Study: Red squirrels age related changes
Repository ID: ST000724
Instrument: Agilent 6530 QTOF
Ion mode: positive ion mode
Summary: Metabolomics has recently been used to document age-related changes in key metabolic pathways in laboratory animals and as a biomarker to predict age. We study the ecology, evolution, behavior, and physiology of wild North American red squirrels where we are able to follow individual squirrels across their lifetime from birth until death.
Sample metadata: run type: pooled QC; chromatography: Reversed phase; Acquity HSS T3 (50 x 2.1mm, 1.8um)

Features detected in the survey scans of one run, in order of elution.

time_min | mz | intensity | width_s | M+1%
22.58 | 332.149 | 6.3e3 | 3 | -
22.58 | 328.148 | 5.9e3 | 2 | -
22.58 | 491.336 | 5.6e3 | 3 | 39
22.58 | 339.150 | 4.5e3 | 3 | -
22.58 | 374.155 | 4.3e3 | 3 | -
22.58 | 283.263 | 4.2e3 | 8 | -
22.58 | 364.169 | 3.2e3 | 4 | -
22.58 | 183.137 | 2.6e3 | 3 | -
22.58 | 353.267 | 2.6e3 | 3 | -
22.58 | 668.396 | 2.5e3 | 3 | -
22.59 | 555.345 | 7.1e3 | 4 | -
22.59 | 846.558 | 6.4e3 | 2 | 50
22.59 | 841.536 | 3.5e3 | 4 | -
22.59 | 167.104 | 2.4e3 | 3 | -
22.60 | 840.543 | 6.0e3 | 3 | -
22.60 | 693.445 | 5.5e3 | 3 | 78
22.60 | 858.519 | 5.2e3 | 3 | 51
22.60 | 564.332 | 3.2e3 | 4 | -
22.60 | 817.526 | 3.1e3 | 3 | -
22.60 | 464.314 | 9.7e3 | 3 | 35
22.60 | 814.013 | 6.3e3 | 3 | 76
22.60 | 551.333 | 4.9e3 | 2 | 51
22.60 | 815.512 | 3.3e3 | 2 | 64
22.60 | 955.128 | 2.8e3 | 2 | 82
22.60 | 522.828 | 2.8e3 | 4 | -
22.60 | 964.640 | 2.8e3 | 3 | -
22.60 | 813.007 | 2.7e3 | 3 | 91
22.60 | 184.072 | 2.4e3 | 3 | -
22.61 | 608.327 | 4.7e3 | 7 | -
22.61 | 429.336 | 4.4e3 | 2 | -
22.61 | 311.664 | 2.9e3 | 3 | -
22.61 | 563.336 | 2.8e3 | 5 | -
22.61 | 784.001 | 2.7e3 | 2 | 100
22.62 | 504.310 | 1.2e4 | 2 | -
22.62 | 399.311 | 6.0e3 | 3 | -
22.62 | 998.701 | 5.4e3 | 4 | -
22.62 | 494.357 | 5.2e3 | 4 | -
22.62 | 240.099 | 4.7e3 | 4 | -
22.62 | 260.640 | 3.6e3 | 3 | -
22.63 | 443.333 | 8.4e3 | 3 | -
22.63 | 650.440 | 5.6e3 | 4 | 39
22.63 | 614.341 | 5.5e3 | 6 | 39
22.63 | 297.279 | 5.5e3 | 4 | -
22.63 | 704.446 | 5.4e3 | 4 | 51
22.63 | 408.775 | 4.7e3 | 3 | 77
22.63 | 451.320 | 3.3e3 | 7 | -
22.63 | 516.340 | 2.9e3 | 3 | -
22.63 | 606.318 | 2.8e3 | 4 | -
22.63 | 616.288 | 2.5e3 | 4 | -
22.63 | 609.323 | 2.4e3 | 3 | 59
22.64 | 145.954 | 1.2e4 | 14 | 10
22.64 | 415.321 | 1.2e4 | 3 | -
22.64 | 335.258 | 1.1e4 | 2 | -
22.64 | 99.969 | 1.0e4 | 14 | -
22.64 | 352.181 | 8.1e3 | 3 | -
22.64 | 535.349 | 7.5e3 | 4 | 57
22.64 | 604.314 | 6.2e3 | 6 | -
22.64 | 141.960 | 6.2e3 | 6 | -
22.64 | 542.327 | 4.9e3 | 4 | -
22.64 | 452.316 | 3.6e3 | 3 | -
22.64 | 283.654 | 3.0e3 | 4 | -
22.64 | 127.960 | 3.0e3 | 7 | -
22.64 | 511.367 | 2.7e3 | 3 | -
22.64 | 182.972 | 2.7e3 | 4 | -
22.64 | 672.418 | 2.5e3 | 2 | -
22.65 | 168.982 | 9.9e3 | 12 | -
22.65 | 293.181 | 6.4e3 | 3 | -
22.65 | 487.355 | 5.4e3 | 3 | -
22.65 | 619.431 | 5.4e3 | 4 | -
22.65 | 575.407 | 5.3e3 | 3 | 43
22.65 | 274.170 | 4.2e3 | 3 | -
22.65 | 101.965 | 4.2e3 | 14 | -
22.65 | 663.461 | 4.0e3 | 4 | -
22.65 | 313.274 | 3.9e3 | 4 | -
22.65 | 354.176 | 3.6e3 | 3 | -
22.65 | 519.328 | 3.5e3 | 4 | -
22.65 | 610.573 | 3.3e3 | 3 | 47
22.65 | 455.314 | 3.0e3 | 4 | -
22.65 | 453.338 | 2.9e3 | 5 | -
22.65 | 707.485 | 2.8e3 | 3 | 51
22.65 | 255.231 | 2.7e3 | 3 | -
22.65 | 186.981 | 1.0e4 | 14 | 12
22.65 | 140.995 | 9.3e3 | 14 | -
22.65 | 466.330 | 9.1e3 | 3 | -
22.65 | 441.205 | 8.5e3 | 2 | -
22.65 | 381.211 | 5.5e3 | 2 | -
22.65 | 309.243 | 5.1e3 | 2 | -
22.65 | 439.316 | 5.1e3 | 3 | -
22.65 | 636.595 | 4.5e3 | 4 | 65
22.65 | 142.990 | 4.2e3 | 14 | -
22.65 | 286.229 | 3.7e3 | 2 | -
22.65 | 443.207 | 3.7e3 | 3 | -
22.65 | 287.235 | 3.3e3 | 2 | -
22.65 | 167.012 | 3.0e3 | 4 | -
22.65 | 174.957 | 2.9e3 | 13 | -
22.65 | 173.961 | 2.8e3 | 14 | -
22.65 | 540.497 | 2.8e3 | 2 | -
22.65 | 699.416 | 2.8e3 | 3 | 60
22.66 | 964.659 | 9.7e3 | 2 | 57
22.66 | 419.314 | 8.9e3 | 2 | -
22.66 | 432.775 | 8.2e3 | 4 | -
22.66 | 574.387 | 5.4e3 | 2 | -
22.66 | 490.817 | 4.0e3 | 2 | -
22.67 | 311.162 | 1.3e4 | 6 | -
22.67 | 291.648 | 8.5e3 | 6 | -
22.67 | 550.383 | 7.8e3 | 2 | -
22.67 | 554.332 | 7.7e3 | 6 | -
22.67 | 289.650 | 5.0e3 | 7 | -
22.67 | 544.845 | 3.8e3 | 9 | 42
22.67 | 257.228 | 3.0e3 | 4 | -
22.72 | 312.161 | 6.0e3 | 6 | -
22.72 | 548.828 | 4.6e3 | 5 | -
22.72 | 626.298 | 4.5e3 | 5 | 33
22.72 | 550.828 | 4.4e3 | 5 | -
22.72 | 813.512 | 3.7e3 | 5 | -
22.72 | 810.515 | 2.9e3 | 5 | 64
22.72 | 292.148 | 2.8e3 | 6 | -
22.72 | 963.635 | 2.5e3 | 2 | -
22.73 | 808.033 | 1.4e4 | 3 | 89
22.73 | 329.248 | 1.1e4 | 3 | -
22.73 | 145.955 | 7.1e3 | 3 | -
22.73 | 784.001 | 5.8e3 | 3 | 87
22.73 | 522.822 | 5.4e3 | 3 | -
22.73 | 311.666 | 3.8e3 | 5 | -
22.73 | 551.832 | 3.8e3 | 5 | -
22.73 | 554.833 | 3.2e3 | 6 | -
22.73 | 807.022 | 3.0e3 | 4 | 65
22.73 | 260.641 | 2.8e3 | 2 | -
22.74 | 361.168 | 1.0e4 | 3 | -
22.74 | 619.295 | 1.0e4 | 4 | 43
22.74 | 627.468 | 6.2e3 | 3 | -
22.74 | 651.320 | 3.0e3 | 5 | 49
22.74 | 638.611 | 2.9e3 | 4 | -
22.74 | 964.642 | 2.8e3 | 4 | 67
22.75 | 459.808 | 1.0e4 | 3 | 59
22.75 | 441.297 | 6.9e3 | 4 | 32
22.75 | 872.574 | 3.4e3 | 3 | -
22.75 | 287.235 | 3.3e3 | 3 | -
22.75 | 873.561 | 3.0e3 | 3 | -
22.75 | 419.316 | 2.4e3 | 6 | -
22.75 | 614.346 | 1.2e4 | 5 | -
22.75 | 339.287 | 1.2e4 | 3 | -
22.75 | 374.326 | 1.0e4 | 3 | 31
22.75 | 335.254 | 9.8e3 | 4 | 24
22.75 | 604.314 | 9.5e3 | 3 | 47
22.75 | 385.275 | 9.3e3 | 3 | 25
22.75 | 842.554 | 8.2e3 | 4 | 50
22.75 | 104.107 | 6.8e3 | 5 | -
22.75 | 675.483 | 6.3e3 | 3 | -
22.75 | 343.192 | 6.3e3 | 5 | -
22.75 | 693.458 | 5.8e3 | 3 | 66
22.75 | 531.365 | 5.6e3 | 4 | -
22.75 | 860.530 | 4.3e3 | 4 | 72
22.75 | 664.622 | 3.7e3 | 4 | 52
22.75 | 313.272 | 3.5e3 | 3 | -
22.75 | 853.526 | 3.4e3 | 3 | -
22.75 | 818.031 | 3.1e3 | 2 | 92
22.75 | 534.383 | 3.0e3 | 3 | -
22.75 | 564.329 | 2.9e3 | 4 | -
22.75 | 535.356 | 2.9e3 | 7 | -
22.75 | 616.273 | 2.6e3 | 5 | -
22.75 | 568.338 | 2.4e3 | 5 | -
22.76 | 556.369 | 1.3e4 | 4 | -
22.76 | 542.324 | 1.2e4 | 4 | -
22.76 | 263.237 | 9.2e3 | 4 | 22
22.76 | 309.240 | 7.9e3 | 3 | -
22.76 | 848.572 | 7.7e3 | 3 | 53
22.76 | 520.342 | 7.7e3 | 11 | 38
22.76 | 556.851 | 6.2e3 | 3 | -
22.76 | 629.440 | 5.9e3 | 4 | -
22.76 | 443.314 | 4.8e3 | 9 | -
22.76 | 569.358 | 4.0e3 | 3 | -
22.76 | 718.447 | 4.0e3 | 5 | 59
22.76 | 588.345 | 3.8e3 | 3 | -
22.76 | 570.359 | 3.8e3 | 3 | -
22.76 | 856.565 | 3.7e3 | 7 | -
22.76 | 828.533 | 3.0e3 | 3 | 73
22.76 | 533.360 | 2.8e3 | 3 | -
22.76 | 445.219 | 2.6e3 | 3 | -
22.76 | 677.461 | 2.5e3 | 4 | -
22.76 | 167.069 | 2.5e3 | 11 | -
22.76 | 645.308 | 2.5e3 | 2 | -
22.76 | 886.551 | 2.4e3 | 4 | 59
22.76 | 690.444 | 2.4e3 | 3 | -
22.76 | 473.324 | 2.3e3 | 4 | -
22.77 | 362.191 | 1.3e4 | 6 | -
22.77 | 335.168 | 1.1e4 | 5 | 28
22.77 | 376.171 | 9.2e3 | 4 | 40
22.77 | 467.206 | 9.2e3 | 5 | 25
22.77 | 389.271 | 8.8e3 | 3 | -
22.77 | 434.790 | 8.1e3 | 4 | 21
22.77 | 672.420 | 6.5e3 | 3 | 48
22.77 | 330.165 | 6.5e3 | 5 | -
22.77 | 868.559 | 5.5e3 | 4 | -
22.77 | 294.671 | 5.3e3 | 3 | -
22.77 | 670.407 | 5.0e3 | 5 | 46
22.77 | 610.405 | 4.6e3 | 4 | -
22.77 | 551.614 | 4.4e3 | 3 | -
22.77 | 271.242 | 4.2e3 | 3 | -
22.77 | 708.430 | 3.9e3 | 4 | 56
22.77 | 698.437 | 3.7e3 | 3 | -
22.77 | 630.435 | 3.5e3 | 3 | -
22.77 | 686.421 | 3.4e3 | 6 | 52
22.77 | 611.413 | 3.4e3 | 3 | -
22.77 | 463.339 | 3.3e3 | 6 | -
22.77 | 367.285 | 2.9e3 | 2 | -
22.77 | 650.438 | 2.8e3 | 3 | -
22.77 | 589.398 | 2.7e3 | 2 | -
22.77 | 647.438 | 2.6e3 | 7 | -
22.77 | 704.447 | 2.4e3 | 4 | -
22.78 | 622.388 | 1.2e4 | 2 | -
22.78 | 631.451 | 7.6e3 | 5 | -
22.78 | 601.426 | 5.7e3 | 4 | -
22.78 | 341.164 | 5.7e3 | 5 | -
22.78 | 360.220 | 4.3e3 | 5 | -
22.78 | 475.335 | 4.0e3 | 8 | 43
22.78 | 605.441 | 3.8e3 | 3 | -
22.78 | 334.168 | 3.6e3 | 6 | -
22.78 | 621.418 | 3.5e3 | 5 | -
22.78 | 449.225 | 2.5e3 | 4 | -
22.78 | 449.330 | 2.4e3 | 4 | -
22.78 | 648.431 | 2.4e3 | 8 | -
22.78 | 641.393 | 2.3e3 | 6 | -
22.78 | 367.195 | 2.3e3 | 6 | -
22.79 | 477.355 | 1.0e4 | 4 | 32
22.79 | 160.101 | 7.1e3 | 5 | -
22.79 | 180.614 | 5.0e3 | 4 | -
22.79 | 365.198 | 4.9e3 | 6 | -
22.79 | 316.231 | 3.7e3 | 6 | -
22.79 | 479.338 | 3.7e3 | 4 | -
22.79 | 639.397 | 3.1e3 | 5 | -
22.79 | 430.181 | 2.7e3 | 3 | -
22.79 | 321.230 | 2.6e3 | 4 | -
22.80 | 429.297 | 7.7e3 | 5 | -
22.80 | 323.254 | 3.9e3 | 5 | -
22.80 | 288.232 | 2.6e3 | 3 | -
22.80 | 485.353 | 2.5e3 | 4 | -
22.80 | 413.323 | 1.1e4 | 3 | -
22.80 | 428.790 | 9.2e3 | 5 | 26
22.80 | 369.300 | 9.1e3 | 3 | -
22.80 | 326.223 | 4.5e3 | 5 | -
22.80 | 765.527 | 3.7e3 | 3 | -
22.80 | 627.429 | 3.4e3 | 4 | -
22.80 | 587.431 | 2.5e3 | 2 | -
22.80 | 702.439 | 2.4e3 | 5 | -
22.81 | 545.400 | 1.2e4 | 3 | -
22.81 | 501.374 | 1.1e4 | 3 | 38
22.81 | 589.429 | 1.0e4 | 3 | 39
22.81 | 633.458 | 9.7e3 | 4 | -
22.81 | 677.477 | 6.6e3 | 3 | -
22.81 | 817.673 | 6.5e3 | 3 | 53
22.81 | 721.505 | 5.4e3 | 3 | 45
22.81 | 664.431 | 3.4e3 | 7 | -
22.81 | 290.652 | 2.6e3 | 6 | -
22.81 | 149.132 | 2.5e3 | 3 | -
22.82 | 163.148 | 3.2e3 | 3 | -
22.82 | 217.194 | 2.8e3 | 3 | -
22.82 | 674.428 | 2.4e3 | 9 | -
22.83 | 393.298 | 9.5e3 | 14 | -
22.83 | 713.428 | 2.9e3 | 3 | 57
22.83 | 718.464 | 2.8e3 | 3 | -
22.83 | 392.762 | 2.7e3 | 2 | -
22.84 | 252.642 | 6.8e3 | 3 | 36
22.84 | 521.341 | 4.2e3 | 3 | -
22.84 | 558.358 | 3.0e3 | 9 | -
22.84 | 713.437 | 2.6e3 | 8 | 63
22.84 | 188.978 | 2.6e3 | 5 | -
22.85 | 186.981 | 1.4e4 | 6 | -
22.85 | 496.343 | 1.3e4 | 9 | 37
22.85 | 140.995 | 1.3e4 | 6 | -
22.85 | 557.361 | 7.7e3 | 3 | -
22.85 | 297.657 | 6.3e3 | 4 | 33
22.85 | 101.965 | 5.4e3 | 6 | -
22.85 | 453.337 | 5.1e3 | 5 | -
22.85 | 318.172 | 4.9e3 | 3 | -
22.85 | 618.330 | 4.2e3 | 5 | -
22.85 | 405.302 | 3.8e3 | 5 | -
22.85 | 619.323 | 3.4e3 | 4 | -
22.85 | 634.312 | 3.4e3 | 2 | -
22.85 | 223.168 | 3.4e3 | 6 | -
22.85 | 566.343 | 3.3e3 | 6 | -
22.85 | 541.389 | 3.2e3 | 4 | -
22.85 | 126.987 | 2.8e3 | 10 | -
22.85 | 298.657 | 2.3e3 | 4 | -
22.85 | 182.969 | 4.1e3 | 6 | -
22.85 | 628.361 | 3.8e3 | 3 | -
22.85 | 167.010 | 3.2e3 | 11 | -
22.86 | 385.237 | 5.2e3 | 6 | -
22.86 | 447.344 | 3.6e3 | 4 | -
22.86 | 416.791 | 3.5e3 | 2 | -
22.87 | 274.673 | 5.0e3 | 4 | -
22.87 | 377.300 | 4.3e3 | 4 | -
22.87 | 464.369 | 3.8e3 | 6 | -
22.87 | 350.301 | 2.7e3 | 3 | -
22.88 | 470.338 | 1.2e4 | 5 | -
22.88 | 678.469 | 8.2e3 | 4 | 45
22.88 | 168.614 | 7.3e3 | 5 | -
22.88 | 301.213 | 7.1e3 | 5 | -
22.88 | 399.220 | 6.6e3 | 4 | -
22.88 | 844.565 | 5.9e3 | 4 | -
22.88 | 633.464 | 5.8e3 | 4 | -
22.88 | 253.649 | 5.5e3 | 4 | -
22.88 | 868.540 | 5.1e3 | 4 | -
22.88 | 402.793 | 4.5e3 | 3 | 61
22.88 | 598.389 | 4.4e3 | 2 | -
22.88 | 854.554 | 4.0e3 | 8 | -
22.88 | 730.465 | 3.9e3 | 3 | -
22.88 | 734.479 | 3.6e3 | 2 | -
22.88 | 605.318 | 3.2e3 | 2 | -
22.88 | 463.354 | 3.1e3 | 4 | -
22.88 | 832.541 | 3.0e3 | 4 | -
22.88 | 455.328 | 2.8e3 | 8 | -
22.88 | 427.799 | 2.7e3 | 2 | -
22.88 | 846.580 | 2.4e3 | 8 | -
22.88 | 838.562 | 2.4e3 | 3 | -
22.89 | 542.323 | 1.0e4 | 3 | -
22.89 | 503.370 | 9.3e3 | 4 | -
22.89 | 700.453 | 8.7e3 | 3 | 41
22.89 | 341.202 | 8.4e3 | 4 | -
22.89 | 393.220 | 8.2e3 | 5 | 27
22.89 | 352.209 | 7.7e3 | 3 | -
22.89 | 337.230 | 7.6e3 | 4 | -
22.89 | 416.223 | 5.8e3 | 4 | -
22.89 | 836.545 | 5.6e3 | 2 | -
22.89 | 852.542 | 5.6e3 | 4 | 62
22.89 | 626.454 | 5.2e3 | 3 | -
22.89 | 425.227 | 4.7e3 | 2 | -
22.89 | 590.338 | 4.7e3 | 2 | -
22.89 | 411.253 | 4.4e3 | 2 | -
22.89 | 338.200 | 4.0e3 | 3 | -
22.89 | 563.392 | 3.9e3 | 4 | -
22.89 | 573.407 | 3.8e3 | 5 | -
22.89 | 543.351 | 3.6e3 | 3 | -
22.89 | 635.451 | 3.6e3 | 7 | 60
22.89 | 629.433 | 3.6e3 | 12 | -
22.89 | 611.424 | 3.3e3 | 7 | -
22.89 | 755.459 | 3.2e3 | 3 | 64
22.89 | 912.560 | 3.1e3 | 3 | 68
22.89 | 383.307 | 2.7e3 | 2 | -
22.89 | 361.185 | 2.7e3 | 5 | -
22.89 | 505.361 | 2.5e3 | 3 | -
22.89 | 445.222 | 2.5e3 | 4 | -
22.89 | 630.415 | 2.4e3 | 4 | -
22.89 | 647.445 | 2.4e3 | 6 | -
22.89 | 649.441 | 2.4e3 | 6 | -
22.89 | 489.342 | 2.4e3 | 4 | -
22.89 | 822.571 | 2.4e3 | 5 | -
22.89 | 313.166 | 2.4e3 | 4 | -
22.90 | 363.186 | 1.3e4 | 4 | 24
22.90 | 345.211 | 1.3e4 | 4 | -
22.90 | 379.280 | 1.1e4 | 5 | -
22.90 | 284.294 | 1.0e4 | 3 | -
22.90 | 306.276 | 9.8e3 | 3 | -
22.90 | 523.361 | 9.6e3 | 4 | -
22.90 | 353.245 | 9.6e3 | 3 | -
22.90 | 375.228 | 9.5e3 | 3 | 30
22.90 | 471.340 | 9.4e3 | 3 | 35
22.90 | 369.212 | 8.6e3 | 4 | -
22.90 | 712.451 | 5.0e3 | 3 | 55
22.90 | 370.217 | 4.9e3 | 4 | -
22.90 | 406.180 | 4.1e3 | 4 | -
22.90 | 557.383 | 3.6e3 | 3 | -
22.90 | 845.588 | 3.5e3 | 2 | -
22.90 | 346.218 | 3.3e3 | 3 | -
22.90 | 616.429 | 3.1e3 | 4 | -
22.90 | 710.436 | 2.8e3 | 3 | -
22.90 | 421.308 | 2.8e3 | 3 | -
22.90 | 389.188 | 2.7e3 | 3 | -
22.90 | 690.457 | 2.6e3 | 7 | -
22.90 | 356.282 | 2.6e3 | 3 | -
22.90 | 564.394 | 2.5e3 | 8 | -
22.90 | 907.772 | 2.4e3 | 6 | -
22.90 | 173.109 | 2.3e3 | 4 | -
22.90 | 431.315 | 1.1e4 | 3 | -
22.90 | 387.187 | 6.5e3 | 3 | -
22.90 | 858.579 | 5.4e3 | 4 | 57
22.90 | 599.396 | 4.9e3 | 5 | -
22.90 | 409.326 | 4.2e3 | 3 | -
22.90 | 617.457 | 3.5e3 | 4 | -
22.90 | 554.409 | 2.4e3 | 3 | -
22.90 | 461.329 | 2.4e3 | 7 | -
22.92 | 182.966 | 4.7e3 | 5 | -
22.93 | 147.953 | 2.5e3 | 3 | -
22.93 | 185.988 | 2.4e3 | 10 | -
22.94 | 161.607 | 4.3e3 | 2 | -
22.95 | 483.346 | 4.3e3 | 6 | -
22.95 | 57.071 | 3.7e3 | 6 | -
22.95 | 330.246 | 3.3e3 | 8 | -
22.95 | 71.086 | 3.1e3 | 6 | -
22.95 | 607.453 | 5.6e3 | 3 | 42
22.95 | 182.964 | 5.4e3 | 3 | -
22.95 | 432.195 | 5.3e3 | 5 | 41
22.95 | 735.520 | 4.3e3 | 3 | -
22.95 | 907.769 | 4.2e3 | 4 | 69
22.95 | 265.250 | 4.0e3 | 3 | -
22.95 | 634.466 | 3.5e3 | 4 | -
22.95 | 624.400 | 3.1e3 | 4 | -
22.95 | 657.424 | 3.0e3 | 5 | -
22.95 | 435.336 | 2.8e3 | 3 | -
22.95 | 521.367 | 2.8e3 | 6 | -
